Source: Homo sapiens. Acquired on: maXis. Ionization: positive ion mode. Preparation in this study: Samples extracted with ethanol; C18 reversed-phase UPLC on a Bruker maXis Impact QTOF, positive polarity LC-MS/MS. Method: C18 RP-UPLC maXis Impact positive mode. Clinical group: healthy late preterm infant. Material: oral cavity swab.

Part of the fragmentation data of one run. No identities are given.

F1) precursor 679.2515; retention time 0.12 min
|Peak|Product m/z|I(rel) %|
|---:|---:|---:|
|1|365.137|100|
|2|337.106|51|
|3|366.141|25|
|4|338.110|8|
|5|367.141|2|

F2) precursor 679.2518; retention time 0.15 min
|Peak|Product m/z|I(rel) %|
|---:|---:|---:|
|1|365.137|100|
|2|337.106|53|
|3|366.142|23|
|4|338.107|10|
|5|367.142|3|

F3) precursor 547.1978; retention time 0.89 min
|Peak|Product m/z|I(rel) %|
|---:|---:|---:|
|1|337.106|100|
|2|338.111|20|
|3|233.080|14|
|4|339.113|2|

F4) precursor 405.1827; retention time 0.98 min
|Peak|Product m/z|I(rel) %|
|---:|---:|---:|
|1|217.077|100|
|2|245.072|73|
|3|235.087|43|
|4|263.082|40|
|5|199.066|37|
|6|227.062|10|
|7|218.080|8|
|8|246.077|7|
|9|181.054|7|
|10|264.086|6|
|11|341.166|5|
|12|236.089|3|
|13|200.071|3|
|14|359.177|3|
|15|105.033|3|
|16|143.106|2|

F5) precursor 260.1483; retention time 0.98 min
|Peak|Product m/z|I(rel) %|
|---:|---:|---:|
|1|171.088|100|
|2|180.093|53|
|3|217.077|49|
|4|118.048|20|
|5|199.066|19|
|6|144.064|19|
|7|127.053|14|
|8|162.083|11|
|9|125.098|11|
|10|235.090|8|
|11|143.109|7|
|12|151.071|6|
|13|218.081|6|
|14|173.052|5|
|15|153.071|5|
|16|147.035|4|
|17|145.019|4|
|18|191.061|4|

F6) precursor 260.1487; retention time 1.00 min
|Peak|Product m/z|I(rel) %|
|---:|---:|---:|
|1|171.088|100|
|2|180.092|50|
|3|217.077|46|
|4|199.066|21|
|5|118.048|19|
|6|144.065|18|
|7|162.082|14|
|8|235.087|13|
|9|125.098|12|
|10|127.053|12|
|11|151.073|8|
|12|191.062|7|
|13|181.055|6|
|14|109.043|6|
|15|147.034|5|
|16|127.008|5|
|17|218.082|4|
|18|173.049|4|

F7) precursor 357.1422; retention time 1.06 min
|Peak|Product m/z|I(rel) %|
|---:|---:|---:|
|1|163.077|100|
|2|105.035|84|
|3|217.079|21|
|4|183.102|6|
|5|263.077|5|
|6|245.073|5|
|7|197.016|5|
|8|215.033|4|
|9|355.290|4|

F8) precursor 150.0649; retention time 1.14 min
|Peak|Product m/z|I(rel) %|
|---:|---:|---:|
|1|105.037|100|
|2|95.051|31|
|3|77.041|22|
|4|106.040|10|
|5|137.029|3|
|6|119.016|3|
|7|125.018|2|

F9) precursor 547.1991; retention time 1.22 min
|Peak|Product m/z|I(rel) %|
|---:|---:|---:|
|1|337.108|100|
|2|338.112|19|
|3|233.080|10|
|4|339.114|4|

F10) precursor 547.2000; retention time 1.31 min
|Peak|Product m/z|I(rel) %|
|---:|---:|---:|
|1|337.109|100|
|2|338.112|21|
|3|233.083|17|
|4|365.139|4|
|5|339.116|3|

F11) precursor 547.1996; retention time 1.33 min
|Peak|Product m/z|I(rel) %|
|---:|---:|---:|
|1|337.109|100|
|2|338.112|17|
|3|233.082|14|
|4|365.139|4|
|5|339.115|4|

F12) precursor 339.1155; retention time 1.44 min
|Peak|Product m/z|I(rel) %|
|---:|---:|---:|
|1|337.110|100|
|2|105.036|58|
|3|163.078|37|
|4|149.016|4|

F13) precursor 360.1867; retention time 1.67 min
|Peak|Product m/z|I(rel) %|
|---:|---:|---:|
|1|163.078|100|
|2|105.036|93|
|3|181.053|10|
|4|164.082|9|
|5|106.039|7|
|6|215.025|4|
|7|197.015|3|
|8|165.081|2|
|9|149.062|2|
|10|215.062|2|

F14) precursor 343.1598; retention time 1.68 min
|Peak|Product m/z|I(rel) %|
|---:|---:|---:|
|1|163.079|100|
|2|105.036|99|
|3|164.083|12|
|4|181.052|5|
|5|106.039|4|
|6|215.029|4|
|7|95.052|4|
|8|139.041|3|
|9|285.068|3|
|10|239.061|2|

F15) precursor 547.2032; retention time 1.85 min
|Peak|Product m/z|I(rel) %|
|---:|---:|---:|
|1|337.111|100|
|2|338.116|20|
|3|233.083|14|
|4|339.113|2|

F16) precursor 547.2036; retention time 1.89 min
|Peak|Product m/z|I(rel) %|
|---:|---:|---:|
|1|337.112|100|
|2|338.115|21|
|3|233.084|11|
|4|337.045|2|

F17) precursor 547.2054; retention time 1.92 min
|Peak|Product m/z|I(rel) %|
|---:|---:|---:|
|1|337.112|100|
|2|338.116|21|
|3|233.083|14|
|4|339.120|2|

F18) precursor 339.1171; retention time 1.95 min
|Peak|Product m/z|I(rel) %|
|---:|---:|---:|
|1|337.111|100|
|2|105.037|46|
|3|163.080|29|
|4|149.064|9|
|5|215.028|6|
|6|197.014|5|

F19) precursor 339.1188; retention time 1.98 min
|Peak|Product m/z|I(rel) %|
|---:|---:|---:|
|1|337.111|100|
|2|105.036|53|
|3|163.078|31|
|4|215.027|7|
|5|339.123|6|
|6|285.063|5|

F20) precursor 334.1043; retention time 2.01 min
|Peak|Product m/z|I(rel) %|
|---:|---:|---:|
|1|149.063|100|
|2|105.036|26|
|3|150.067|12|
|4|106.039|2|

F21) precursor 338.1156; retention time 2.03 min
|Peak|Product m/z|I(rel) %|
|---:|---:|---:|
|1|338.117|100|
|2|105.037|47|
|3|197.017|19|
|4|163.080|16|

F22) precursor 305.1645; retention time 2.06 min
|Peak|Product m/z|I(rel) %|
|---:|---:|---:|
|1|305.164|100|
|2|137.063|23|
|3|138.068|3|
|4|105.038|2|
|5|94.042|2|
|6|215.028|1|
|7|149.063|1|

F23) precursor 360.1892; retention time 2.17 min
|Peak|Product m/z|I(rel) %|
|---:|---:|---:|
|1|163.079|100|
|2|105.036|71|
|3|164.084|13|
|4|106.041|6|
|5|163.035|3|
|6|149.062|2|

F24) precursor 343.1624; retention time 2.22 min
|Peak|Product m/z|I(rel) %|
|---:|---:|---:|
|1|105.036|100|
|2|163.080|89|
|3|153.059|40|
|4|185.086|39|
|5|154.066|13|
|6|125.062|6|
|7|164.083|5|
|8|149.066|4|
|9|106.040|4|
|10|169.053|3|
|11|185.044|3|
|12|95.051|2|
|13|139.044|2|
|14|221.085|2|

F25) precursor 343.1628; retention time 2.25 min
|Peak|Product m/z|I(rel) %|
|---:|---:|---:|
|1|105.036|100|
|2|163.079|93|
|3|185.085|31|
|4|153.059|29|
|5|154.067|14|
|6|164.082|9|
|7|106.038|7|
|8|125.063|6|
|9|170.062|4|
|10|181.052|3|
|11|139.041|3|
|12|197.019|2|
|13|95.053|2|

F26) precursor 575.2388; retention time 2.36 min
|Peak|Product m/z|I(rel) %|
|---:|---:|---:|
|1|337.115|100|
|2|365.146|95|
|3|261.117|37|
|4|366.149|27|
|5|338.117|18|
|6|233.085|14|
|7|262.117|4|

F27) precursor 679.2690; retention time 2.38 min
|Peak|Product m/z|I(rel) %|
|---:|---:|---:|
|1|365.146|100|
|2|337.114|60|
|3|366.148|23|
|4|338.116|12|
|5|367.153|4|
|6|243.107|2|

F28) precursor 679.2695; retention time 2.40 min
|Peak|Product m/z|I(rel) %|
|---:|---:|---:|
|1|365.146|100|
|2|337.114|55|
|3|366.149|24|
|4|338.117|13|
|5|367.151|3|

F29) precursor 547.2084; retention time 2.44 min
|Peak|Product m/z|I(rel) %|
|---:|---:|---:|
|1|337.114|100|
|2|338.117|22|
|3|233.084|12|
|4|339.120|3|

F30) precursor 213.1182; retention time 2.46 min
|Peak|Product m/z|I(rel) %|
|---:|---:|---:|
|1|105.037|100|
|2|149.064|51|
|3|167.076|30|
|4|95.052|19|
|5|107.053|11|
|6|77.041|10|
|7|106.042|8|
|8|135.085|6|
|9|103.057|6|
|10|137.063|5|
|11|150.067|5|
|12|123.048|4|
|13|105.073|4|
|14|154.072|3|
|15|122.037|3|
|16|124.054|3|
|17|139.042|3|
|18|91.057|3|

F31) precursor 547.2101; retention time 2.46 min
|Peak|Product m/z|I(rel) %|
|---:|---:|---:|
|1|337.115|100|
|2|338.118|21|
|3|233.086|13|
|4|339.121|2|

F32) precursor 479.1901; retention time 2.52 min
|Peak|Product m/z|I(rel) %|
|---:|---:|---:|
|1|209.088|100|
|2|197.088|85|
|3|185.087|73|
|4|251.133|60|
|5|194.063|53|
|6|227.099|43|
|7|251.100|34|
|8|195.070|32|
|9|153.060|30|
|10|281.108|29|
|11|167.075|29|
|12|178.068|23|
|13|263.100|22|
|14|170.064|19|
|15|221.087|17|
|16|235.106|17|
|17|210.091|11|
|18|184.078|11|

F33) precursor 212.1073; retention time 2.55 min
|Peak|Product m/z|I(rel) %|
|---:|---:|---:|
|1|105.037|100|
|2|149.064|55|
|3|95.053|13|
|4|150.069|8|
|5|106.040|8|
|6|99.045|3|
|7|181.142|3|
|8|77.039|3|

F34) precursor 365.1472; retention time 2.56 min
|Peak|Product m/z|I(rel) %|
|---:|---:|---:|
|1|365.144|100|
|2|363.176|22|
|3|347.177|21|
|4|185.088|8|
|5|149.061|7|
|6|197.018|6|
|7|179.006|6|
|8|215.026|5|

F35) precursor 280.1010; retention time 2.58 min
|Peak|Product m/z|I(rel) %|
|---:|---:|---:|
|1|124.091|100|
|2|204.050|72|
|3|108.048|58|
|4|156.017|55|
|5|92.053|33|
|6|213.120|22|
|7|186.039|14|
|8|125.094|9|
|9|205.054|8|
|10|122.074|7|
|11|110.063|5|
|12|109.052|5|
|13|93.059|4|
|14|123.082|4|
|15|95.063|4|
|16|280.101|3|
|17|157.019|3|
|18|214.124|3|

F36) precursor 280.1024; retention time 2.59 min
|Peak|Product m/z|I(rel) %|
|---:|---:|---:|
|1|124.091|100|
|2|108.048|62|
|3|204.050|62|
|4|156.017|50|
|5|92.053|38|
|6|213.120|20|
|7|186.039|13|
|8|125.093|10|
|9|122.076|8|
|10|205.053|6|
|11|110.064|5|
|12|109.051|5|
|13|93.058|4|
|14|157.020|4|
|15|95.064|4|
|16|123.082|4|
|17|214.123|3|
|18|280.103|2|

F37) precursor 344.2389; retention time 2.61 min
|Peak|Product m/z|I(rel) %|
|---:|---:|---:|
|1|105.037|100|
|2|89.063|97|
|3|163.081|95|
|4|133.090|60|
|5|177.117|19|
|6|164.085|11|
|7|327.211|10|
|8|106.040|8|
|9|107.073|6|
|10|134.094|5|
|11|185.087|4|
|12|90.066|4|
|13|239.155|4|
|14|149.066|4|
|15|328.217|3|
|16|95.053|3|
|17|221.143|3|
|18|87.048|3|

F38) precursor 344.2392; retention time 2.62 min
|Peak|Product m/z|I(rel) %|
|---:|---:|---:|
|1|105.037|100|
|2|89.063|86|
|3|163.081|80|
|4|133.090|67|
|5|177.120|14|
|6|164.085|13|
|7|327.213|9|
|8|106.041|7|
|9|90.068|5|
|10|178.124|4|
|11|107.073|3|
|12|134.093|3|
|13|87.048|3|
|14|195.131|2|
|15|163.038|2|
|16|239.150|2|
|17|328.229|2|

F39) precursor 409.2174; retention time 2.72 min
|Peak|Product m/z|I(rel) %|
|---:|---:|---:|
|1|391.206|100|
|2|392.208|22|
|3|407.205|13|
|4|215.031|7|
|5|151.078|7|

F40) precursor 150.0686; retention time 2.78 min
|Peak|Product m/z|I(rel) %|
|---:|---:|---:|
|1|105.039|100|
|2|95.053|41|
|3|77.043|28|
|4|106.042|10|
|5|78.046|3|
|6|79.056|2|

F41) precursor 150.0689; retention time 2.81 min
|Peak|Product m/z|I(rel) %|
|---:|---:|---:|
|1|105.039|100|
|2|95.053|43|
|3|77.043|27|
|4|106.043|11|
|5|93.062|3|

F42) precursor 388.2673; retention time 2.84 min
|Peak|Product m/z|I(rel) %|
|---:|---:|---:|
|1|89.063|100|
|2|133.091|85|
|3|177.118|26|
|4|371.240|12|
|5|87.049|6|
|6|134.094|6|
|7|327.214|5|
|8|283.179|5|
|9|221.144|4|
|10|90.067|4|
|11|107.073|3|
|12|178.120|3|
|13|372.242|2|
|14|105.039|2|
|15|131.076|2|
|16|215.032|2|

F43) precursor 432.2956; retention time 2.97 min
|Peak|Product m/z|I(rel) %|
|---:|---:|---:|
|1|133.092|100|
|2|89.064|66|
|3|177.119|37|
|4|415.268|25|
|5|149.066|13|
|6|105.038|10|
|7|233.087|9|
|8|221.147|8|
|9|151.046|7|
|10|327.211|6|
|11|134.096|6|
|12|175.108|6|
|13|285.076|5|
|14|247.096|5|
|15|250.087|5|

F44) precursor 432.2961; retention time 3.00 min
|Peak|Product m/z|I(rel) %|
|---:|---:|---:|
|1|89.064|100|
|2|133.091|100|
|3|177.119|37|
|4|415.268|16|
|5|134.094|10|
|6|249.074|10|
|7|87.048|8|
|8|221.146|7|
|9|231.062|7|
|10|90.067|5|
|11|107.075|5|
|12|416.263|3|
|13|178.123|3|
|14|105.036|3|
|15|371.239|3|
|16|149.068|3|
|17|151.047|3|
|18|131.071|3|

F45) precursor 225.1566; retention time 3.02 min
|Peak|Product m/z|I(rel) %|
|---:|---:|---:|
|1|121.034|100|
|2|99.048|27|
|3|165.061|15|
|4|105.044|6|
|5|149.066|6|
|6|79.058|6|
|7|95.053|4|
|8|71.053|3|
|9|91.058|3|
|10|122.037|3|
|11|109.106|3|
|12|123.083|3|
|13|151.121|3|
|14|173.143|2|
|15|163.033|2|
|16|135.048|2|
|17|111.051|2|
|18|139.011|2|

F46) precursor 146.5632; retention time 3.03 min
|Peak|Product m/z|I(rel) %|
|---:|---:|---:|
|1|105.039|100|
|2|95.053|32|
|3|77.043|15|
|4|106.047|5|

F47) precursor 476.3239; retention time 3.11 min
|Peak|Product m/z|I(rel) %|
|---:|---:|---:|
|1|133.091|100|
|2|89.064|70|
|3|177.119|34|
|4|459.297|18|
|5|267.166|11|
|6|134.095|7|
|7|221.145|6|
|8|460.300|5|
|9|87.048|5|
|10|265.151|5|
|11|90.067|4|
|12|233.086|4|
|13|415.271|4|
|14|216.133|3|
|15|178.122|3|
|16|327.211|3|
|17|131.076|3|
|18|107.075|2|

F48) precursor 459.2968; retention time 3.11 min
|Peak|Product m/z|I(rel) %|
|---:|---:|---:|
|1|89.064|100|
|2|133.091|96|
|3|177.120|28|
|4|233.081|8|
|5|90.068|7|
|6|107.075|7|
|7|105.038|7|
|8|149.065|7|
|9|87.048|6|
|10|134.092|6|
|11|235.094|4|

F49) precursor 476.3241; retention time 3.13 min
|Peak|Product m/z|I(rel) %|
|---:|---:|---:|
|1|133.091|100|
|2|89.064|93|
|3|177.120|27|
|4|267.165|23|
|5|233.084|22|
|6|265.151|21|
|7|260.122|17|
|8|459.294|12|
|9|261.121|11|
|10|90.067|10|
|11|216.131|7|
|12|197.022|7|
|13|474.254|6|
|14|221.146|6|
|15|87.049|5|
|16|275.092|5|
|17|215.028|5|
|18|159.075|5|

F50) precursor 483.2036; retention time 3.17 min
|Peak|Product m/z|I(rel) %|
|---:|---:|---:|
|1|481.280|100|
|2|181.056|13|
|3|151.045|10|
|4|267.168|8|
|5|205.098|4|
|6|215.026|3|
|7|207.110|3|
|8|163.083|3|
|9|149.062|2|
|10|215.066|2|
|11|187.082|2|
|12|153.132|2|
|13|281.148|2|

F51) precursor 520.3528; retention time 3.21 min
|Peak|Product m/z|I(rel) %|
|---:|---:|---:|
|1|133.091|100|
|2|89.064|69|
|3|177.119|36|
|4|503.328|10|
|5|221.148|7|
|6|134.094|6|
|7|90.067|5|
|8|131.076|4|
|9|504.329|4|
|10|178.124|3|
|11|87.047|3|
|12|337.115|3|
|13|415.269|3|
|14|520.358|3|
|15|459.298|3|
|16|175.103|2|
|17|265.172|2|
|18|107.074|2|

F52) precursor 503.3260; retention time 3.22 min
|Peak|Product m/z|I(rel) %|
|---:|---:|---:|
|1|89.064|100|
|2|133.091|98|
|3|177.120|22|
|4|267.166|15|
|5|134.095|12|
|6|261.121|10|
|7|90.068|9|
|8|135.093|8|
|9|263.135|8|
|10|251.134|7|
|11|337.120|6|
|12|105.038|6|
|13|283.048|6|
|14|291.129|6|
|15|149.065|5|
|16|265.146|5|
|17|265.120|5|
|18|117.094|5|

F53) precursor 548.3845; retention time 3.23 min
|Peak|Product m/z|I(rel) %|
|---:|---:|---:|
|1|337.118|100|
|2|338.121|15|
|3|233.089|13|
|4|133.092|5|
|5|365.151|3|

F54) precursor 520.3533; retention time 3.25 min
|Peak|Product m/z|I(rel) %|
|---:|---:|---:|
|1|133.091|100|
|2|89.064|67|
|3|177.120|36|
|4|337.119|22|
|5|503.326|19|
|6|281.146|15|
|7|134.096|14|
|8|283.160|13|
|9|293.145|13|
|10|291.129|13|
|11|265.155|13|
|12|267.167|13|
|13|123.049|12|
|14|265.121|10|
|15|279.138|10|
|16|105.040|10|
|17|338.120|10|
|18|307.165|9|

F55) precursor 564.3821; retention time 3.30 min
|Peak|Product m/z|I(rel) %|
|---:|---:|---:|
|1|133.092|100|
|2|89.064|47|
|3|177.119|43|
|4|547.353|20|
|5|337.118|10|
|6|221.149|8|
|7|134.095|6|
|8|548.356|5|
|9|249.121|5|
|10|265.175|4|
|11|131.075|4|
|12|564.380|4|
|13|178.124|4|
|14|365.149|3|
|15|175.103|3|
|16|87.048|3|
|17|107.078|3|
|18|90.067|2|

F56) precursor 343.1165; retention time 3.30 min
|Peak|Product m/z|I(rel) %|
|---:|---:|---:|
|1|181.057|100|
|2|163.082|74|
|3|105.038|71|
|4|140.052|14|
|5|182.060|9|
|6|106.041|8|
|7|153.061|8|
|8|164.086|8|
|9|171.070|5|
|10|155.077|4|
|11|341.206|4|
|12|199.071|3|
|13|85.032|3|
|14|249.124|3|
|15|267.171|3|
|16|123.048|2|
|17|138.036|2|
|18|167.078|2|

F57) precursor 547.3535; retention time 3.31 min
|Peak|Product m/z|I(rel) %|
|---:|---:|---:|
|1|337.119|100|
|2|133.092|36|
|3|89.064|23|
|4|338.123|19|
|5|177.119|16|
|6|233.087|7|
|7|249.120|6|
|8|307.166|6|
|9|339.129|4|
|10|545.220|3|
|11|149.066|2|
|12|267.168|2|
|13|334.111|2|

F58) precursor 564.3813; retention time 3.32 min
|Peak|Product m/z|I(rel) %|
|---:|---:|---:|
|1|133.092|100|
|2|89.064|56|
|3|177.120|39|
|4|337.119|35|
|5|249.122|16|
|6|547.355|13|
|7|134.095|11|
|8|221.148|9|
|9|338.124|8|
|10|365.151|8|
|11|251.137|7|
|12|548.359|7|
|13|564.379|6|
|14|267.167|5|
|15|175.104|5|
|16|178.124|5|
|17|307.163|5|
|18|323.161|5|

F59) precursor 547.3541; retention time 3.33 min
|Peak|Product m/z|I(rel) %|
|---:|---:|---:|
|1|337.119|100|
|2|338.121|17|
|3|233.089|10|
|4|307.163|9|
|5|267.167|8|
|6|89.065|7|
|7|319.121|5|
|8|177.124|5|
|9|133.088|4|
|10|149.065|4|
|11|301.108|4|
|12|259.095|4|
|13|305.149|3|
|14|268.169|3|
|15|299.107|2|
|16|165.062|2|
|17|339.125|2|
|18|544.306|2|

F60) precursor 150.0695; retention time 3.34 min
|Peak|Product m/z|I(rel) %|
|---:|---:|---:|
|1|105.040|100|
|2|95.054|31|
|3|77.043|28|
|4|106.043|9|
|5|103.059|4|
|6|91.058|3|
|7|78.044|2|

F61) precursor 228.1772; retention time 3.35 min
|Peak|Product m/z|I(rel) %|
|---:|---:|---:|
|1|109.105|100|
|2|151.119|78|
|3|123.086|65|
|4|95.089|44|
|5|97.070|39|
|6|107.090|35|
|7|105.075|34|
|8|133.107|34|
|9|105.039|28|
|10|109.069|26|
|11|121.107|26|
|12|93.074|25|
|13|149.139|25|
|14|119.090|18|
|15|131.091|17|
|16|123.122|17|
|17|81.073|17|
|18|91.059|17|

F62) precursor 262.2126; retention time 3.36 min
|Peak|Product m/z|I(rel) %|
|---:|---:|---:|
|1|260.162|100|
|2|160.069|60|
|3|172.069|55|
|4|151.118|45|
|5|109.106|32|
|6|123.086|32|
|7|189.073|27|
|8|209.163|23|
|9|173.077|20|
|10|191.151|15|
|11|149.140|14|
|12|133.107|13|
|13|188.064|12|
|14|169.128|11|
|15|215.032|10|
|16|127.117|10|
|17|197.021|10|
|18|107.090|9|

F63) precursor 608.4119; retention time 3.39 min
|Peak|Product m/z|I(rel) %|
|---:|---:|---:|
|1|267.168|100|
|2|133.092|98|
|3|89.064|52|
|4|177.120|47|
|5|591.385|21|
|6|365.150|16|
|7|268.172|13|
|8|221.148|10|
|9|608.409|7|
|10|592.391|7|
|11|134.096|6|
|12|175.105|6|
|13|87.048|5|
|14|131.077|5|
|15|265.176|4|
|16|293.147|4|
|17|366.151|4|
|18|353.234|4|

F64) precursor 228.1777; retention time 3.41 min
|Peak|Product m/z|I(rel) %|
|---:|---:|---:|
|1|151.119|100|
|2|123.087|97|
|3|109.106|86|
|4|133.107|45|
|5|97.069|42|
|6|95.090|39|
|7|107.091|36|
|8|105.076|30|
|9|149.139|27|
|10|109.070|26|
|11|125.102|26|
|12|93.074|24|
|13|121.107|24|
|14|123.123|22|
|15|81.074|19|
|16|99.049|17|
|17|105.040|16|
|18|95.054|16|

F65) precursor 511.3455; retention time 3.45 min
|Peak|Product m/z|I(rel) %|
|---:|---:|---:|
|1|267.168|100|
|2|268.172|14|
|3|181.057|11|
|4|265.153|5|
|5|509.271|4|
|6|319.123|3|
|7|182.063|3|
|8|285.078|2|

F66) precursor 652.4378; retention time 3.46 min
|Peak|Product m/z|I(rel) %|
|---:|---:|---:|
|1|337.119|100|
|2|133.092|37|
|3|89.064|20|
|4|338.123|18|
|5|177.120|15|
|6|635.410|8|
|7|652.439|5|
|8|221.148|4|
|9|339.125|3|
|10|134.096|2|
|11|636.416|2|

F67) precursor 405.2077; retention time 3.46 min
|Peak|Product m/z|I(rel) %|
|---:|---:|---:|
|1|167.077|100|
|2|149.067|25|
|3|193.094|16|
|4|163.081|13|
|5|161.068|12|
|6|105.037|12|
|7|205.084|9|
|8|223.096|8|
|9|179.080|8|
|10|107.053|8|
|11|215.032|7|
|12|285.069|7|
|13|233.085|7|
|14|237.124|7|
|15|123.049|6|
|16|131.055|5|
|17|168.080|5|
|18|103.058|5|

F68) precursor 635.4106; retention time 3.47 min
|Peak|Product m/z|I(rel) %|
|---:|---:|---:|
|1|133.092|100|
|2|89.064|90|
|3|337.119|52|
|4|177.121|36|
|5|321.144|24|
|6|325.207|15|
|7|323.154|13|
|8|267.168|13|
|9|365.149|12|
|10|149.064|12|
|11|291.131|11|
|12|87.047|11|
|13|301.147|11|
|14|134.093|10|
|15|319.109|10|
|16|221.136|10|
|17|322.154|9|
|18|175.105|9|

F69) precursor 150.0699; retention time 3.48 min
|Peak|Product m/z|I(rel) %|
|---:|---:|---:|
|1|105.040|100|
|2|95.054|27|
|3|77.042|20|
|4|106.043|8|
|5|105.017|4|
|6|96.058|3|

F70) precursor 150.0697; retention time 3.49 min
|Peak|Product m/z|I(rel) %|
|---:|---:|---:|
|1|105.040|100|
|2|95.053|40|
|3|77.043|29|
|4|106.042|7|
|5|115.062|3|

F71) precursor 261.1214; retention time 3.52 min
|Peak|Product m/z|I(rel) %|
|---:|---:|---:|
|1|207.147|100|
|2|149.105|27|
|3|137.103|16|
|4|208.150|15|
|5|99.049|10|
|6|245.082|9|
|7|107.090|8|
|8|189.139|7|
|9|97.070|6|
|10|95.090|6|
|11|121.108|5|
|12|197.020|5|
|13|147.084|5|
|14|165.140|5|
|15|105.042|5|
|16|147.122|5|
|17|121.071|4|
|18|187.014|4|

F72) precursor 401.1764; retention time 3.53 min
|Peak|Product m/z|I(rel) %|
|---:|---:|---:|
|1|211.103|100|
|2|229.103|16|
|3|383.180|14|
|4|247.114|11|
|5|212.108|8|
|6|249.103|8|
|7|337.174|7|
|8|355.184|6|
|9|245.082|6|
|10|231.096|6|
|11|263.092|6|
|12|230.106|5|
|13|248.117|4|
|14|272.162|4|
|15|399.204|4|
|16|167.079|4|
|17|357.200|3|
|18|163.082|3|

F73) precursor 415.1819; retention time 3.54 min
|Peak|Product m/z|I(rel) %|
|---:|---:|---:|
|1|263.092|100|
|2|245.081|82|
|3|227.070|24|
|4|264.094|8|
|5|246.084|7|
|6|415.182|7|
|7|209.058|6|
|8|281.103|5|
|9|189.052|4|
|10|228.072|3|
|11|171.040|2|

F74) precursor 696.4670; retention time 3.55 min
|Peak|Product m/z|I(rel) %|
|---:|---:|---:|
|1|133.092|100|
|2|89.064|57|
|3|177.121|48|
|4|679.440|25|
|5|696.459|18|
|6|549.176|16|
|7|263.092|15|
|8|221.147|13|
|9|445.203|12|
|10|134.095|9|
|11|395.225|8|
|12|265.178|8|
|13|381.210|8|
|14|379.228|8|
|15|509.244|8|
|16|351.192|8|
|17|178.123|7|
|18|511.239|7|
